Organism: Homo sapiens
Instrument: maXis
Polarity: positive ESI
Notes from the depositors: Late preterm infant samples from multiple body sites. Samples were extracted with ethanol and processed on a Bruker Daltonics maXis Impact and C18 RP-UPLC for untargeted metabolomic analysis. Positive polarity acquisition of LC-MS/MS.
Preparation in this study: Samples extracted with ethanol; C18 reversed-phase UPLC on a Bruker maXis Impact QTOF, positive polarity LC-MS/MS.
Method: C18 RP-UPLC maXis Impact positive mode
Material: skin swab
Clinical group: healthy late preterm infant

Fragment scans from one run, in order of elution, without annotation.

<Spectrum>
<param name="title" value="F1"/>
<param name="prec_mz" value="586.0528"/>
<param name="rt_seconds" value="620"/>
<mz_array>117.0936 175.1335 389.2582 393.9702 455.9930 475.9958 494.0139 558.0201 559.0260 586.0499</mz_array>
<intensity_array>163 61 54 55 95 86 68 999 141 359</intensity_array>
</Spectrum>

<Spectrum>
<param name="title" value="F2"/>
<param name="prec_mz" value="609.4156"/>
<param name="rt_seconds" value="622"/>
<mz_array>203.0910 204.0823 232.1121 247.0457 389.2531 609.4158</mz_array>
<intensity_array>37 28 27 24 23 999</intensity_array>
</Spectrum>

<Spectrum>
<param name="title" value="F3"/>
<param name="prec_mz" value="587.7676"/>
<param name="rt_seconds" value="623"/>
<mz_array>87.0444 99.0812 117.0904 157.1240 175.1327 455.9905 475.9959 558.0183 559.0189 586.0501</mz_array>
<intensity_array>97 140 243 119 201 100 111 999 163 446</intensity_array>
</Spectrum>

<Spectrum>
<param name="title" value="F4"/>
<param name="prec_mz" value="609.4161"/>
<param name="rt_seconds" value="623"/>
<mz_array>115.0760 117.0938 155.0794 174.0721 203.0938 204.0869 233.1127 409.7670 496.3324 609.4159</mz_array>
<intensity_array>14 15 22 43 21 15 29 20 14 999</intensity_array>
</Spectrum>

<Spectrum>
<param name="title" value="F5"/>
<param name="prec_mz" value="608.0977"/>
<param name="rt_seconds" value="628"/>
<mz_array>155.0784 174.0741 175.1351 203.0933 232.1123 249.0630 261.1360 505.3364 563.3715 605.4149</mz_array>
<intensity_array>566 454 505 999 645 530 418 433 375 469</intensity_array>
</Spectrum>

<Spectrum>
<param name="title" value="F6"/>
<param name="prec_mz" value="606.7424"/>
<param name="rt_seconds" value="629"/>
<mz_array>155.0800 174.0707 203.0929 232.1160 261.1358 389.2519 438.2905 447.2906 467.8145 505.3423</mz_array>
<intensity_array>936 967 779 558 999 572 607 693 500 477</intensity_array>
</Spectrum>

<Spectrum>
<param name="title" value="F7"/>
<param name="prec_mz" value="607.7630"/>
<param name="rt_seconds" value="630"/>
<mz_array>155.0800 174.0742 203.0928 232.1141 249.0620 261.1362 313.2056 371.2430 409.2733 438.2888</mz_array>
<intensity_array>539 851 938 999 498 403 581 475 471 482</intensity_array>
</Spectrum>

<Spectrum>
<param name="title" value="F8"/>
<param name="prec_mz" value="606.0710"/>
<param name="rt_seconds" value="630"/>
<mz_array>174.0734 203.0946 249.0604 380.2469 389.2454 409.2724 438.2835 438.7876 447.2933 505.3390</mz_array>
<intensity_array>999 951 500 486 630 651 451 706 854 572</intensity_array>
</Spectrum>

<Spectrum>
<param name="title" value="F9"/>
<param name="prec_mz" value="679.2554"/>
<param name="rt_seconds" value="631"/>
<mz_array>272.8725 288.8786 290.8736 337.1072 338.1191 365.1373 366.1426 367.1439 677.4152</mz_array>
<intensity_array>39 39 80 637 114 999 184 71 87</intensity_array>
</Spectrum>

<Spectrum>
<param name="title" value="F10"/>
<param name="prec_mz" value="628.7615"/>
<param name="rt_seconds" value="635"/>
<mz_array>175.1349 203.0924 232.1167 286.8823 438.2869 513.2629 563.3845 621.4200 625.0438 628.7624</mz_array>
<intensity_array>20 39 44 32 21 29 25 22 31 999</intensity_array>
</Spectrum>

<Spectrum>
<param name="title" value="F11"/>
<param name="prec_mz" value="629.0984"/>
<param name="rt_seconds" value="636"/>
<mz_array>155.0782 174.0725 175.0678 232.1122 409.2690 438.2836 467.3147 505.3418 621.4182 629.0972</mz_array>
<intensity_array>19 41 26 20 19 24 21 23 21 999</intensity_array>
</Spectrum>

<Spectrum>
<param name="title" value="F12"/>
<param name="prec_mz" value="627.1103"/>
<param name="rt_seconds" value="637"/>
<mz_array>174.0712 232.1126 389.2501 477.9985 542.0114 560.0273 563.3762 623.0380 624.0381 625.0381</mz_array>
<intensity_array>37 44 42 41 109 65 45 106 999 154</intensity_array>
</Spectrum>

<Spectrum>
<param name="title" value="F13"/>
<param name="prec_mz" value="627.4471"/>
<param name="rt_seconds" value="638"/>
<mz_array>155.0795 203.0916 232.1130 249.0626 389.2535 542.0112 560.0295 563.3802 624.0370 625.0365</mz_array>
<intensity_array>76 79 67 61 60 110 57 59 999 157</intensity_array>
</Spectrum>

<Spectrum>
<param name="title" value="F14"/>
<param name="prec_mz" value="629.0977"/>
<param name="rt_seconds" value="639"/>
<mz_array>186.1290 351.2272 380.2503 389.2572 409.2802 447.2935 505.3386 563.3830 621.4217 629.0961</mz_array>
<intensity_array>12 20 18 12 13 29 18 18 16 999</intensity_array>
</Spectrum>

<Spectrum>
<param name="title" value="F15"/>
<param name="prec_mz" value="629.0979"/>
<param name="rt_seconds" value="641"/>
<mz_array>117.0910 203.0916 380.2480 389.2557 409.2692 447.2943 505.3332 563.3809 621.4222 629.0975</mz_array>
<intensity_array>14 14 21 23 12 28 12 16 27 999</intensity_array>
</Spectrum>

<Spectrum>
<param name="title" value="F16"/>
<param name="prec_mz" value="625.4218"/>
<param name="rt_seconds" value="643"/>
<mz_array>393.9719 413.9793 455.9902 475.9961 477.9918 540.0089 541.0129 558.0190 622.0324 623.0353</mz_array>
<intensity_array>21 17 24 25 44 113 19 43 999 231</intensity_array>
</Spectrum>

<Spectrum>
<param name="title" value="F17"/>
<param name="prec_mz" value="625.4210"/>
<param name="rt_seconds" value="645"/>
<mz_array>393.9727 413.9799 455.9903 475.9963 477.9918 540.0090 541.0128 558.0196 622.0325 623.0353</mz_array>
<intensity_array>23 14 19 23 40 108 18 34 999 243</intensity_array>
</Spectrum>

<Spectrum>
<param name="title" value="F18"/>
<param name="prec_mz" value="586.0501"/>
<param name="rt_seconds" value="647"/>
<mz_array>331.9601 393.9765 416.9554 455.9814 475.9982 558.0191 559.0198 586.0528</mz_array>
<intensity_array>39 96 46 111 189 999 133 397</intensity_array>
</Spectrum>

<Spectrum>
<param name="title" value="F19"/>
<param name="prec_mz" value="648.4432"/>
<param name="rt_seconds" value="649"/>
<mz_array>203.0962 204.0891 337.1070 338.1076 447.2945 467.3061 505.3382 563.3818 621.4236 648.4436</mz_array>
<intensity_array>23 30 249 33 22 29 29 22 36 999</intensity_array>
</Spectrum>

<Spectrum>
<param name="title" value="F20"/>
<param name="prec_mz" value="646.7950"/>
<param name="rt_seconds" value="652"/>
<mz_array>157.1029 337.1040 380.2498 389.2520 409.2704 438.2884 447.2930 467.3156 505.3358 563.3857</mz_array>
<intensity_array>259 999 215 400 287 271 302 221 255 251</intensity_array>
</Spectrum>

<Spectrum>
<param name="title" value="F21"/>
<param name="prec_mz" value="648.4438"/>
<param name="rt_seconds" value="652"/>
<mz_array>313.1961 337.1072 380.2504 409.2673 438.2912 447.2929 496.3286 505.3374 621.4230 648.4449</mz_array>
<intensity_array>18 98 21 27 33 20 20 24 24 999</intensity_array>
</Spectrum>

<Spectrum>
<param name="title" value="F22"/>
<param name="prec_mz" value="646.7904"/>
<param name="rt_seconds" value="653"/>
<mz_array>117.0914 174.0715 203.0962 232.1132 337.1047 351.2278 380.2431 389.2511 409.2666 467.3085</mz_array>
<intensity_array>241 228 287 437 999 298 339 399 292 327</intensity_array>
</Spectrum>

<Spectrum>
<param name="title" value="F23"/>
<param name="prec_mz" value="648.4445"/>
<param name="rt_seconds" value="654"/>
<mz_array>337.1058 380.2469 389.2496 409.2722 438.2915 447.2932 505.3376 563.3782 621.4209 648.4453</mz_array>
<intensity_array>86 22 30 28 25 29 25 32 26 999</intensity_array>
</Spectrum>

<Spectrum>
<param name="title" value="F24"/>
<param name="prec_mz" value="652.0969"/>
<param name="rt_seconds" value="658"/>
<mz_array>174.0719 337.1054 338.1080 621.4167 648.1119 648.4435 648.7785 649.1136 649.4473 649.7698</mz_array>
<intensity_array>32 342 62 30 62 745 999 603 211 45</intensity_array>
</Spectrum>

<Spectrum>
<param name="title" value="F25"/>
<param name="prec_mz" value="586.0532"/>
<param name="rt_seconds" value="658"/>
<mz_array>413.9792 455.9908 475.9946 557.9058 558.0200 559.0226 586.0485</mz_array>
<intensity_array>55 81 167 40 999 167 406</intensity_array>
</Spectrum>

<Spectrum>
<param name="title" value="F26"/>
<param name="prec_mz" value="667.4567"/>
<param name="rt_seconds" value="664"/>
<mz_array>115.0747 117.0919 409.2674 438.2920 447.2966 467.3080 496.8309 505.3415 563.3839 667.4564</mz_array>
<intensity_array>27 27 29 40 30 28 24 46 30 999</intensity_array>
</Spectrum>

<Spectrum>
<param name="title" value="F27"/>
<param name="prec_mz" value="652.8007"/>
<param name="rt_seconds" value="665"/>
<mz_array>108.0857 117.0923 137.1074 175.1337 233.1726 337.1047 338.1077 505.3388 649.1139 649.4501</mz_array>
<intensity_array>95 74 96 130 70 999 263 74 102 74</intensity_array>
</Spectrum>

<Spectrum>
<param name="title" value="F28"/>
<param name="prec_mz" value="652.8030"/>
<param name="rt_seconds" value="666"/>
<mz_array>108.0871 117.0908 157.1200 175.1307 337.1066 338.1093 505.3364 563.3729 621.4272 649.4518</mz_array>
<intensity_array>225 142 82 100 999 191 102 90 82 84</intensity_array>
</Spectrum>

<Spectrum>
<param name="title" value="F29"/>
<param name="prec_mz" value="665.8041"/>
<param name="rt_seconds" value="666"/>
<mz_array>117.0920 342.2209 380.2436 438.2872 447.2963 467.3098 467.8108 496.3238 505.3352 621.4200</mz_array>
<intensity_array>822 501 549 673 875 585 518 591 867 999</intensity_array>
</Spectrum>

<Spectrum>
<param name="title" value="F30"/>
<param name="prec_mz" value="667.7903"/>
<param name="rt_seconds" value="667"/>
<mz_array>380.2472 389.2533 438.2843 447.2941 467.3103 496.3273 505.3324 563.3741 621.4158 667.7903</mz_array>
<intensity_array>40 35 26 35 35 29 28 30 28 999</intensity_array>
</Spectrum>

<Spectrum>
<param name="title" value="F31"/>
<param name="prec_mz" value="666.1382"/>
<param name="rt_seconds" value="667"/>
<mz_array>380.2440 389.2549 409.2680 438.2931 438.7978 447.2926 496.3320 505.3392 563.3746 621.4198</mz_array>
<intensity_array>515 692 741 901 552 999 694 661 530 846</intensity_array>
</Spectrum>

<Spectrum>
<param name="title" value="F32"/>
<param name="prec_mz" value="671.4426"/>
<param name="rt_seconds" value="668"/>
<mz_array>268.8733 286.8829 667.4443 667.7924 668.1267 668.4596 668.5942 668.7958 669.1288 669.4537</mz_array>
<intensity_array>33 37 59 891 999 692 28 196 92 44</intensity_array>
</Spectrum>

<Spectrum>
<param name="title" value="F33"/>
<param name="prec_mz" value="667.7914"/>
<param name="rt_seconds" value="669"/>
<mz_array>351.2229 389.2477 409.2675 438.2907 447.2977 467.3069 505.3332 563.3803 621.4276 667.7917</mz_array>
<intensity_array>19 27 27 31 21 22 19 26 23 999</intensity_array>
</Spectrum>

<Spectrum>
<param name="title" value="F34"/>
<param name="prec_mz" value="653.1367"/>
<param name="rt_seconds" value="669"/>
<mz_array>108.0866 117.0908 137.1076 157.1230 166.1288 175.1317 337.1069 338.1107 447.2939 505.3382</mz_array>
<intensity_array>215 226 140 139 124 149 999 286 194 147</intensity_array>
</Spectrum>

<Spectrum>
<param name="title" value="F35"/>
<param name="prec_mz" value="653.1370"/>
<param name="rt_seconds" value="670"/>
<mz_array>108.0860 117.0900 137.1060 166.1295 175.1330 337.1038 338.1086 389.2535 447.2963 563.3804</mz_array>
<intensity_array>310 241 130 92 121 999 194 99 156 137</intensity_array>
</Spectrum>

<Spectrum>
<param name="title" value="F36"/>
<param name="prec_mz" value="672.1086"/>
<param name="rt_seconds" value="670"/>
<mz_array>174.0701 249.0651 286.8846 307.1075 505.3288 668.1233 668.4614 668.7920 669.1208 672.1110</mz_array>
<intensity_array>86 98 110 96 77 180 999 669 275 79</intensity_array>
</Spectrum>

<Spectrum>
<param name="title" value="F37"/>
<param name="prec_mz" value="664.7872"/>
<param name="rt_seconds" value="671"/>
<mz_array>351.2276 389.2543 409.2661 438.2889 447.2946 467.3108 496.3283 505.3391 563.3779 621.4224</mz_array>
<intensity_array>357 486 481 999 604 502 417 599 539 472</intensity_array>
</Spectrum>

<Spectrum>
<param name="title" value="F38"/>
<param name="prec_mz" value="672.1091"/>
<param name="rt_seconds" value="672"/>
<mz_array>209.0319 286.8825 447.3037 621.4126 668.1265 668.4559 668.7951 669.1287 669.4601 669.9387</mz_array>
<intensity_array>88 103 91 103 130 999 922 335 157 101</intensity_array>
</Spectrum>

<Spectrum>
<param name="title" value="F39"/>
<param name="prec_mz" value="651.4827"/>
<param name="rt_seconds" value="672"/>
<mz_array>108.0859 117.0914 175.1330 233.1756 337.1055 338.1096 447.2945 505.3339 621.4246 648.1171</mz_array>
<intensity_array>276 155 169 130 999 163 183 171 130 135</intensity_array>
</Spectrum>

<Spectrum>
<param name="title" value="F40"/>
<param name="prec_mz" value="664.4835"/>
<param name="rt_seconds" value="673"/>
<mz_array>380.2484 380.7492 389.2541 409.2676 438.2888 447.2973 467.3096 496.3312 505.3371 621.4160</mz_array>
<intensity_array>803 672 745 775 999 963 861 702 839 657</intensity_array>
</Spectrum>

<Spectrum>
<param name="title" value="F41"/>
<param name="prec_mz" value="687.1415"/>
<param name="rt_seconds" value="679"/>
<mz_array>117.0931 380.2533 409.2715 409.7705 447.2937 467.3127 496.3318 505.3294 525.8599 687.1388</mz_array>
<intensity_array>42 45 41 35 54 51 46 31 32 999</intensity_array>
</Spectrum>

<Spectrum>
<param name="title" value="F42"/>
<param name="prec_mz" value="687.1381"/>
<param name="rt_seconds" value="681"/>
<mz_array>99.0806 389.2484 409.2657 438.2874 447.2870 467.3143 563.3766 622.4290 679.4633 687.1387</mz_array>
<intensity_array>26 35 25 42 30 38 25 24 44 999</intensity_array>
</Spectrum>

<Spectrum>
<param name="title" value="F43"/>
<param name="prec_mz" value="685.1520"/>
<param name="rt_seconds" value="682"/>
<mz_array>380.2530 389.2522 438.2888 467.3112 467.8088 496.3316 505.3308 563.3783 621.4177 679.4672</mz_array>
<intensity_array>619 633 999 688 400 438 850 474 573 491</intensity_array>
</Spectrum>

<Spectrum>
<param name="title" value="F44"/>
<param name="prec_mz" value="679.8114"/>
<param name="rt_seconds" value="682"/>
<mz_array>337.1065 365.1389 366.1373 380.2501 409.2709 438.2866 467.3050 525.3555 676.7812 677.4421</mz_array>
<intensity_array>401 999 246 154 175 150 149 138 161 126</intensity_array>
</Spectrum>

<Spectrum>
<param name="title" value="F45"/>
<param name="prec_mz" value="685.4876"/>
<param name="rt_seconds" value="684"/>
<mz_array>380.2446 389.2544 409.2691 438.2869 447.2958 467.3120 496.3365 563.3793 621.4236 679.4619</mz_array>
<intensity_array>439 480 867 999 504 652 480 458 434 606</intensity_array>
</Spectrum>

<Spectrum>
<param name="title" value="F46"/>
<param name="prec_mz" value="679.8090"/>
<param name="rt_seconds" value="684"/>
<mz_array>175.1326 337.1066 365.1363 366.1375 380.2485 409.2636 438.2861 447.2959 467.3104 525.3553</mz_array>
<intensity_array>190 519 999 246 197 346 263 275 383 189</intensity_array>
</Spectrum>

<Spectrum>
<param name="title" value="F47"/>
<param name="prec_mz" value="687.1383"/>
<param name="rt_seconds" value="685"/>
<mz_array>409.2692 438.2889 447.2916 467.3106 496.3341 505.3352 525.3600 563.3790 679.4599 687.1375</mz_array>
<intensity_array>35 37 48 31 31 31 30 29 44 999</intensity_array>
</Spectrum>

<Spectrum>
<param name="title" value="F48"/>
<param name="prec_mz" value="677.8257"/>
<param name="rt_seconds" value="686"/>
<mz_array>175.1324 337.1055 365.1358 380.2481 409.2691 438.2895 447.2947 467.3102 467.8105 496.3333</mz_array>
<intensity_array>228 547 999 292 323 376 243 260 242 286</intensity_array>
</Spectrum>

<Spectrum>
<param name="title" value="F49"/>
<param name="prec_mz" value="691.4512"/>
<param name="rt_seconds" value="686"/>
<mz_array>203.0929 249.0582 505.3423 621.4254 679.4678 687.4705 687.8068 688.1425 688.4772 688.8148</mz_array>
<intensity_array>43 37 42 42 43 156 999 511 115 70</intensity_array>
</Spectrum>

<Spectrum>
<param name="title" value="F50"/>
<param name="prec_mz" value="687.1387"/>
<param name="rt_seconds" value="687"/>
<mz_array>313.1971 380.2475 389.2537 438.2914 447.2954 467.3100 496.3309 505.3350 679.4584 687.1379</mz_array>
<intensity_array>25 27 32 34 33 35 35 30 30 999</intensity_array>
</Spectrum>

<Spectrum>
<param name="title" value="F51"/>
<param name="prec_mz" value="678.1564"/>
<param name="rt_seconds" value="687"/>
<mz_array>337.1040 365.1376 380.2487 389.2545 409.2673 438.2885 467.3106 467.8117 496.3328 525.3513</mz_array>
<intensity_array>635 999 253 287 299 421 342 209 289 261</intensity_array>
</Spectrum>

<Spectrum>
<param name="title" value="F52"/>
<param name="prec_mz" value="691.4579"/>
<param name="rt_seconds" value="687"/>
<mz_array>203.0953 209.0329 365.1483 505.3470 621.4124 679.4631 687.4745 687.8065 688.1403 688.4744</mz_array>
<intensity_array>68 49 88 62 66 93 231 999 635 308</intensity_array>
</Spectrum>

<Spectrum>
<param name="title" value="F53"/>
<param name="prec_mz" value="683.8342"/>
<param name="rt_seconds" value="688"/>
<mz_array>380.2466 389.2501 438.2920 447.2940 467.3066 467.8138 496.3308 505.3332 621.4208 679.4661</mz_array>
<intensity_array>803 843 881 999 703 683 944 981 616 725</intensity_array>
</Spectrum>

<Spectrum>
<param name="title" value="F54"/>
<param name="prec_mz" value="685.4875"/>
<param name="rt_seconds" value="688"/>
<mz_array>380.2473 389.2538 409.2657 438.2901 447.2948 467.3121 496.3309 505.3354 563.3754 621.4226</mz_array>
<intensity_array>494 584 999 665 528 687 544 489 465 559</intensity_array>
</Spectrum>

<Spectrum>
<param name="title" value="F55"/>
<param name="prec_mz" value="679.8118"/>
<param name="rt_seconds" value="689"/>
<mz_array>337.1044 365.1368 389.2505 409.2693 438.2878 447.2946 467.3096 496.3332 505.3332 563.3815</mz_array>
<intensity_array>368 999 304 280 327 312 249 293 251 237</intensity_array>
</Spectrum>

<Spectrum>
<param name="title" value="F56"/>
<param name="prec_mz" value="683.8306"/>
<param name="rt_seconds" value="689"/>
<mz_array>380.2451 389.2509 409.2679 438.2914 438.7892 447.2961 467.3103 496.3325 621.4213 679.4639</mz_array>
<intensity_array>566 599 619 999 642 746 882 709 797 786</intensity_array>
</Spectrum>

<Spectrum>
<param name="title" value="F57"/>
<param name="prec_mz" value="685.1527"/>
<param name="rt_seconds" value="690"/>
<mz_array>380.2467 389.2535 409.2688 438.2880 438.7921 447.2914 467.3124 496.3315 505.3301 679.4645</mz_array>
<intensity_array>659 605 760 911 597 800 999 581 575 899</intensity_array>
</Spectrum>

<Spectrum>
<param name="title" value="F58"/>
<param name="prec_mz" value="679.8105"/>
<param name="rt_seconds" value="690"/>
<mz_array>117.0902 337.1059 365.1365 389.2516 409.2700 438.2902 447.2938 467.3107 496.3294 505.3365</mz_array>
<intensity_array>343 616 999 494 530 500 563 498 433 342</intensity_array>
</Spectrum>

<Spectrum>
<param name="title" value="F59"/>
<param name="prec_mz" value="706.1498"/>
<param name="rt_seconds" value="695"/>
<mz_array>351.2211 365.1371 366.1398 380.2432 438.2943 554.3625 706.1498</mz_array>
<intensity_array>63 795 129 75 83 66 999</intensity_array>
</Spectrum>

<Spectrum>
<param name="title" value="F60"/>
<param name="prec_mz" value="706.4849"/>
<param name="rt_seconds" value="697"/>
<mz_array>365.1365 366.1399 380.2487 447.2935 467.3047 496.8346 505.3322 621.4061 679.4501 706.4830</mz_array>
<intensity_array>415 110 43 73 60 41 53 45 41 999</intensity_array>
</Spectrum>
